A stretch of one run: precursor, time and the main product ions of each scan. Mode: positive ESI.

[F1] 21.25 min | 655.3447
172.952:29 182.998:22 413.168:23 503.272:19 513.312:20 516.890:19 519.221:21 528.394:23 563.750:28 578.101:23 581.558:20 593.771:20 601.850:20 606.433:28 608.278:25 609.276:30 611.321:34 613.750:20 617.758:20 619.597:19 621.086:22 621.686:20 630.329:27 652.346:64 652.853:110 653.340:55 653.844:28 655.352:999

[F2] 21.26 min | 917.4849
454.977:163 460.776:168 674.357:160 692.276:166 763.965:176 770.112:138 828.823:157 905.884:195 917.488:999

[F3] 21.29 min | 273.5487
114.037:63 115.051:104 130.067:71 132.081:198 134.941:68 162.941:52 164.043:51 186.921:98 187.225:51 189.021:67 189.882:51 198.094:56 198.931:421 203.044:55 212.922:80 214.922:136 216.939:572 217.933:61 224.913:54 232.928:61 234.952:999 246.937:69 248.942:68 251.905:77 252.967:143 257.966:132 260.915:102 269.918:77

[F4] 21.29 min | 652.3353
185.055:813 534.768:546 544.784:674 556.456:685 578.861:848 604.237:662 605.789:685 608.285:732 610.754:801 611.320:476 626.757:836 627.771:465 649.812:999 650.326:523

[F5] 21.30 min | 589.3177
99.065:78 103.080:74 133.088:196 177.112:95 316.179:119 327.222:89 343.061:76 387.058:139 438.184:109 461.117:74 465.993:70 473.044:74 473.140:77 476.155:88 508.831:103 512.281:93 512.448:88 524.794:74 534.776:84 537.754:74 545.769:90 552.613:76 579.531:71 585.768:82 585.801:77 586.290:129 586.795:124 589.315:999

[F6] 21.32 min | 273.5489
115.052:159 132.082:102 152.995:74 171.007:112 177.007:74 180.949:97 194.911:89 198.930:521 204.061:73 212.907:69 214.022:128 214.917:102 216.940:416 217.937:118 219.953:69 226.923:74 234.952:999 235.942:69 239.954:90 242.917:76 248.941:115 252.896:109 252.963:338 253.903:73 257.967:373 259.913:107 259.971:68 270.941:76

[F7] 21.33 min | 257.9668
106.957:82 133.976:182 134.990:82 137.942:86 140.925:87 142.977:82 158.927:114 171.012:90 180.920:159 182.950:110 189.912:91 198.926:455 199.019:82 199.920:90 212.917:101 214.916:124 216.940:649 217.943:92 226.952:81 230.926:106 232.930:88 234.951:999 235.950:99 236.944:137 248.945:136 250.937:100 252.962:137 257.964:101

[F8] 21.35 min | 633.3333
95.050:17 243.129:16 332.125:15 340.809:15 419.869:16 463.820:18 464.274:15 479.798:15 480.208:15 493.296:19 542.107:17 550.786:15 550.844:15 556.786:16 566.855:15 568.761:17 587.285:15 595.430:18 604.903:20 608.823:15 629.303:21 630.330:127 630.454:15 630.826:57 631.192:15 631.338:59 631.831:26 633.340:999

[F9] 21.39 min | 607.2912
133.086:535 173.834:585 247.093:485 476.146:656 479.715:646 490.857:626 507.155:615 509.047:636 514.931:575 526.812:454 534.311:615 536.312:615 550.092:727 552.249:717 568.799:424 573.402:999 573.912:626 604.279:888 604.774:636

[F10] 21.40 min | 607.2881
201.131:437 342.193:272 440.874:375 463.525:505 465.805:352 485.892:386 503.754:363 504.772:324 507.823:352 515.243:346 517.420:358 524.112:335 526.409:363 530.783:369 535.806:534 543.121:335 564.303:340 565.849:352 566.757:403 576.860:324 581.784:324 595.366:340 597.653:324 604.293:715 604.639:358 605.287:335 605.338:278 607.295:999

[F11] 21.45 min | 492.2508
302.867:69 310.914:57 314.846:109 341.883:84 342.847:63 350.874:116 352.880:62 359.886:62 368.880:131 370.870:66 394.814:65 410.841:79 412.839:144 417.501:124 419.852:79 428.841:57 429.852:66 430.842:130 431.836:62 432.868:63 446.863:87 448.851:110 449.852:80 450.807:77 466.874:68 468.743:60 479.568:104 492.255:999

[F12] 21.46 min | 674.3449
253.070:393 382.840:400 425.928:406 447.262:380 518.519:440 560.771:453 596.802:380 612.306:313 612.751:426 621.196:393 632.310:386 650.300:340 674.341:999

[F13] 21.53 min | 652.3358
418.315:210 461.045:260 551.807:156 555.197:146 555.539:200 593.956:190 622.849:166 630.373:200 644.748:137 646.367:160 646.783:127 649.271:330 649.681:213 650.823:156 652.338:999

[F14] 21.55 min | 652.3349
253.166:279 351.894:283 374.150:293 382.292:303 450.215:303 486.756:336 488.939:312 508.774:279 528.805:250 531.242:307 539.111:279 554.733:279 579.394:418 594.310:283 594.765:202 608.287:341 622.352:279 630.333:298 652.338:999

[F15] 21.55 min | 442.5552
136.935:709 146.078:767 263.932:732 266.873:686 271.932:616 274.063:662 309.862:767 313.336:511 331.883:674 344.847:558 358.353:709 359.860:674 359.888:511 361.862:662 362.172:906 383.218:732 387.856:929 399.361:814 404.854:999 404.959:697 407.374:488 407.953:883 408.854:732 412.819:872 414.161:709 426.837:929 427.839:743 437.245:674

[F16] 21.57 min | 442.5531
207.052:454 344.864:647 348.864:999 349.887:545 352.873:863 354.131:772 362.827:670 363.911:704 365.144:829 366.867:647 370.169:647 370.888:511 380.868:466 382.876:670 383.856:466 398.881:443 401.363:522 406.501:681 407.830:522 409.863:818 418.886:624 420.493:647 420.835:602 421.472:647 440.869:579

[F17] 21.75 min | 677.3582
113.065:18 185.165:21 186.136:26 309.159:17 311.011:21 337.246:19 355.211:19 499.279:21 518.777:20 575.768:18 579.335:18 590.843:24 591.779:18 594.425:20 604.188:19 622.782:22 627.704:18 632.760:23 635.754:18 641.477:20 651.009:20 652.283:19 653.365:21 674.354:77 674.864:92 675.362:44 675.831:44 677.362:999

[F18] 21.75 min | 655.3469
530.728:72 544.395:59 547.549:61 556.819:43 558.757:57 559.293:54 570.739:63 616.252:45 637.285:49 643.301:54 652.334:129 652.836:114 653.349:128 655.350:999

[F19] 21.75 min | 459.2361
160.046:73 189.047:67 267.064:80 277.086:59 318.839:72 321.897:64 333.852:81 336.374:85 336.819:86 345.888:86 350.839:68 388.845:70 389.015:85 390.825:88 392.844:84 394.197:93 402.857:81 407.872:132 423.109:96 430.838:68 431.831:70 439.861:67 443.796:76 447.216:90 451.359:80 456.861:90 457.236:323 459.237:999

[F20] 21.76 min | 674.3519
120.079:118 177.107:227 201.121:111 217.123:113 233.160:91 337.662:140 357.241:113 437.220:154 481.790:140 580.773:95 584.223:86 614.744:86 625.410:131 625.519:129 628.740:152 630.102:145 668.175:145 670.603:147 672.368:313 672.698:131 674.346:999

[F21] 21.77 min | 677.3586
141.013:15 185.178:13 226.147:13 259.161:13 415.939:13 499.244:14 506.826:12 520.722:16 527.256:13 535.397:14 542.120:13 546.745:14 548.085:14 557.171:13 566.800:13 569.790:15 576.110:14 596.832:13 600.992:13 612.727:13 646.654:17 659.291:15 673.832:16 674.361:109 674.746:15 674.852:64 675.356:42 677.365:999

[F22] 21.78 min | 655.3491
132.045:77 133.085:45 157.083:116 234.139:72 404.747:68 537.091:78 562.769:69 582.153:80 592.743:49 608.766:111 612.250:73 645.320:68 645.883:50 651.340:69 651.807:60 652.337:130 652.854:182 653.333:102 655.354:999

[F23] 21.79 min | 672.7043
120.080:458 129.103:404 217.121:999 297.896:435 451.803:602 513.615:488 520.841:359 559.764:511 565.759:435 566.768:534 595.730:343 599.585:511 635.875:785 636.728:290 669.344:381 670.314:343 672.702:900

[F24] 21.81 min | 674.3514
120.078:220 217.116:160 333.166:185 495.227:182 504.241:138 505.129:217 548.420:179 569.757:189 583.617:210 594.735:185 599.278:273 621.860:185 622.738:145 630.212:192 636.738:195 642.026:185 643.821:179 647.736:192 652.336:148 655.352:119 672.308:157 672.365:368 672.707:474 674.350:999

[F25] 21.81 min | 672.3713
120.081:420 129.103:445 136.090:504 173.132:336 217.119:638 297.165:520 305.167:403 412.827:344 444.211:487 446.177:420 476.225:487 537.358:562 537.893:504 539.319:378 555.356:504 555.780:437 567.230:495 601.165:386 614.766:613 626.281:504 626.771:378 641.737:344 654.325:327 666.399:479 669.353:529 672.377:999

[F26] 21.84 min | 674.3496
129.098:244 133.084:130 143.086:123 256.134:96 383.334:143 391.182:143 537.726:145 558.221:140 571.993:148 596.248:143 602.729:93 606.849:145 622.705:143 626.155:157 641.391:125 672.370:298 672.722:138 672.808:148 674.347:999

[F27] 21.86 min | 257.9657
107.891:70 115.972:136 124.976:85 146.915:105 152.949:69 158.928:143 162.928:114 163.962:66 194.909:153 198.932:398 199.928:105 208.929:76 212.918:217 213.953:79 214.921:66 216.938:442 217.931:115 218.933:72 230.931:283 232.934:147 234.951:999 235.949:112 236.951:196 241.924:70 247.926:68 248.945:69 252.955:156 257.962:82

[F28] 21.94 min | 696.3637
250.295:275 428.859:293 567.386:302 591.773:302 601.835:253 604.778:240 641.361:266 658.866:195 661.471:293 666.989:231 696.366:999

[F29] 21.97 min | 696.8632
349.186:999 495.081:536 545.477:583 572.299:601 599.326:527 688.361:574

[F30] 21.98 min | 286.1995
129.083:341 144.097:579 144.117:329 184.983:392 198.931:534 202.111:341 208.931:363 215.129:409 215.887:346 221.930:630 227.130:727 230.939:346 233.898:800 234.902:301 234.947:812 242.904:329 244.941:477 249.910:352 251.908:324 256.158:335 259.913:335 260.915:999 261.912:738 262.925:358 265.909:307 269.922:903 270.043:341 270.922:375

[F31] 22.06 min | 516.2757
203.036:99 204.048:60 206.925:42 297.063:96 324.071:999 325.070:118 326.069:288 342.080:375 343.084:150 344.074:93 360.814:46 396.193:50 407.455:41 411.756:41 414.367:44 450.826:56 457.806:44 458.820:42 474.109:44 474.469:48 476.476:41 480.137:43 484.075:46 484.549:41 486.568:48 486.880:49 490.786:42 516.283:283

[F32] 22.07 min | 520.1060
168.067:39 176.028:48 178.022:31 203.038:303 205.034:111 288.092:36 289.099:52 296.050:48 297.059:197 298.053:57 299.053:64 304.065:51 324.070:999 325.074:186 326.068:458 327.068:70 342.081:300 343.086:82 344.075:165 379.102:25 459.527:23 480.473:25 498.488:25 517.279:27 517.935:64 518.112:467 518.271:47 520.109:152

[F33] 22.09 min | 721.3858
201.088:16 217.196:22 281.159:27 362.864:21 470.796:20 509.177:21 515.076:20 571.809:22 583.785:20 616.641:22 616.774:21 629.385:20 638.088:22 646.786:28 661.348:20 672.309:19 680.708:27 681.745:20 682.706:16 685.761:24 688.354:20 717.360:23 718.384:86 718.882:108 719.007:24 719.380:56 719.881:39 721.389:999

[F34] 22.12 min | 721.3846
186.126:17 484.256:18 498.241:17 508.902:11 523.807:15 524.759:23 547.271:16 548.588:18 548.685:17 555.281:16 567.732:17 579.867:16 601.839:19 606.640:19 635.835:17 647.555:16 666.722:15 676.072:15 676.621:17 676.708:18 681.698:17 703.828:14 718.378:91 718.883:92 719.374:46 719.878:37 721.388:999

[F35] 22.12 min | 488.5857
258.038:98 277.094:89 314.855:97 332.865:100 350.872:195 364.939:97 368.889:209 370.897:105 374.819:96 392.830:113 393.829:97 410.835:164 428.857:512 429.848:114 430.860:186 433.491:92 446.860:339 447.866:151 448.864:105 464.880:376 466.882:139 475.881:101 481.685:102 482.888:131 483.585:90 486.586:417 486.911:273 488.589:999

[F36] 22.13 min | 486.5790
292.916:120 314.848:122 332.871:162 350.883:173 360.871:189 368.890:187 374.810:127 375.816:133 377.862:129 386.118:120 392.838:329 410.837:220 411.838:124 412.721:120 415.161:118 428.855:588 429.840:223 430.841:131 435.835:124 446.866:999 447.865:147 458.032:133 459.135:134 464.873:665 465.873:193 466.860:154 482.884:140 483.886:125

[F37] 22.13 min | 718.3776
110.076:148 194.094:164 221.140:206 285.217:189 409.208:113 446.875:108 449.006:118 560.183:151 575.752:146 598.266:159 599.273:143 622.705:171 655.089:154 671.577:111 688.108:166 704.733:113 710.334:133 718.382:999

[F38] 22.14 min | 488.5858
233.065:94 314.854:135 332.863:218 340.115:108 350.878:243 368.887:198 369.877:93 372.893:96 374.823:129 386.893:104 392.831:571 393.818:155 394.833:98 410.841:596 411.836:185 428.852:549 429.847:115 430.847:156 446.864:412 447.862:116 448.861:125 449.842:106 464.871:355 465.875:127 466.870:124 486.586:200 486.916:164 488.587:999

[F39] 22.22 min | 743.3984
194.135:19 201.123:20 268.024:25 351.665:24 390.829:26 395.484:23 410.886:19 414.221:23 423.118:23 453.545:24 453.795:31 484.398:23 485.362:24 496.657:24 521.116:23 523.950:30 541.518:29 562.076:26 598.801:19 622.465:23 632.740:28 715.037:25 739.697:23 740.382:93 740.902:53 741.381:46 741.898:24 743.403:999

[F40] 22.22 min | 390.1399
98.975:168 110.974:159 123.044:194 141.017:237 149.058:152 152.987:281 153.091:198 170.997:143 179.108:156 181.008:332 187.006:225 193.124:210 194.132:264 195.143:138 196.011:333 196.967:218 199.024:999 263.053:179 272.045:146 275.071:579 277.065:156 284.072:789 285.079:177 286.070:149 293.080:799 318.909:191 339.108:138 364.907:168

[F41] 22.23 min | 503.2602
148.960:71 177.012:66 194.131:73 195.146:75 239.961:71 255.010:75 259.881:98 270.879:70 293.117:91 299.080:69 326.080:92 391.024:78 409.384:87 419.832:69 424.956:81 427.126:85 427.357:67 455.355:73 462.540:70 473.131:67 476.894:70 488.279:81 490.870:69 491.244:74 491.919:78 501.259:300 501.593:290 503.266:999

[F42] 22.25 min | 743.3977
159.096:25 382.732:27 390.855:27 401.139:26 415.145:38 456.527:28 459.923:27 474.093:33 474.669:25 518.986:27 528.089:30 534.684:30 543.056:26 558.617:27 559.797:25 576.297:26 599.044:26 619.488:34 619.711:28 638.671:28 641.015:28 662.878:27 681.558:30 694.633:31 735.313:29 740.398:48 740.889:100 743.402:999

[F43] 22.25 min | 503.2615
126.967:154 134.946:165 155.959:173 190.983:243 319.682:165 326.087:370 328.099:205 348.801:159 358.861:157 360.361:159 371.003:167 378.837:162 409.984:157 417.237:165 431.353:154 441.275:170 444.199:157 452.242:189 454.469:192 454.999:167 455.113:224 474.747:154 478.340:154 480.434:178 500.240:154 501.260:999 501.592:700 501.760:227

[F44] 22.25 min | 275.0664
123.042:90 137.057:74 149.058:77 151.079:128 174.020:81 180.948:107 194.905:128 198.931:397 199.933:89 203.930:77 205.055:135 212.926:108 216.943:636 221.930:107 223.073:341 230.926:154 232.932:102 234.952:999 235.946:206 236.944:114 252.962:300 253.060:222 253.955:119 254.055:114 257.966:373 258.964:87 262.063:121 269.917:99

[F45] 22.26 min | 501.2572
153.053:376 172.970:352 187.025:370 229.110:376 233.079:432 251.000:388 251.082:450 286.353:388 316.183:364 329.879:352 335.897:376 360.973:382 367.099:500 367.175:364 376.885:419 386.174:493 415.132:352 416.138:512 422.178:438 428.851:444 428.917:407 442.353:456 445.792:376 462.843:345 489.224:444 499.235:364 499.577:370 501.258:999

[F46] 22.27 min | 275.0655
123.043:111 138.972:89 170.969:92 180.948:151 193.050:69 193.122:84 194.134:112 198.932:364 200.929:66 205.060:67 213.922:91 216.941:441 217.950:90 223.071:175 224.077:82 232.930:170 234.952:999 235.954:77 248.937:66 252.967:240 253.057:129 256.137:77 257.134:65 257.969:363 258.973:80 262.063:139 269.904:93 272.935:66

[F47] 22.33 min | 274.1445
130.063:80 143.994:67 151.075:66 159.071:77 180.948:85 197.932:58 198.931:263 212.920:87 214.063:69 216.942:619 217.943:77 218.916:68 228.136:111 229.138:84 232.928:161 234.952:999 235.950:72 237.931:67 240.004:62 252.924:70 252.966:194 253.967:74 256.132:113 257.147:77 257.967:100 258.971:104 269.916:99 274.145:324

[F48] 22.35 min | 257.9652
74.980:92 97.952:88 112.927:81 113.025:85 115.969:176 158.037:81 158.929:124 163.968:142 165.911:81 180.927:89 184.049:84 184.933:81 194.909:107 198.930:358 199.929:135 211.969:81 212.924:190 214.921:230 216.937:237 217.941:98 219.926:91 232.929:155 234.953:999 235.951:107 236.955:284 248.943:103 252.958:150 254.948:116

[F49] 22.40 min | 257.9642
133.974:121 134.943:77 140.959:118 158.934:120 163.960:90 176.950:124 187.892:86 188.902:78 194.909:160 198.929:568 205.918:82 208.929:124 212.917:216 214.922:136 216.933:412 218.926:168 220.934:78 222.940:153 223.933:86 226.954:94 232.930:158 234.950:999 235.909:97 235.952:234 236.946:134 243.938:78 248.944:85 252.962:192

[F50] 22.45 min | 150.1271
89.982:95 100.087:98 107.074:210 110.006:67 115.969:94 116.930:125 118.062:80 120.081:146 121.085:78 122.098:53 132.081:78 134.096:290 134.945:500 135.105:999 136.106:113 148.025:82 150.128:727

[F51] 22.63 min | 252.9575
172.964:118 180.915:110 191.949:194 194.904:120 195.911:116 197.002:85 198.929:461 199.929:102 200.926:93 200.946:144 203.917:135 208.933:100 212.918:124 214.919:108 216.939:573 218.954:87 221.927:192 230.930:246 231.928:91 232.932:216 233.939:103 234.953:999 235.948:119 236.950:158 239.936:134 248.937:124 250.951:110 252.959:327

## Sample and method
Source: Homo sapiens
Acquired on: maXis
Study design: Metabolomics of human cystic fibrosis lung tissue samples analysed by mass spectrometry.
Material: lung tissue
Clinical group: cystic fibrosis
Method: maXis instrument
Dataset: CysticFibrosis LungTissue
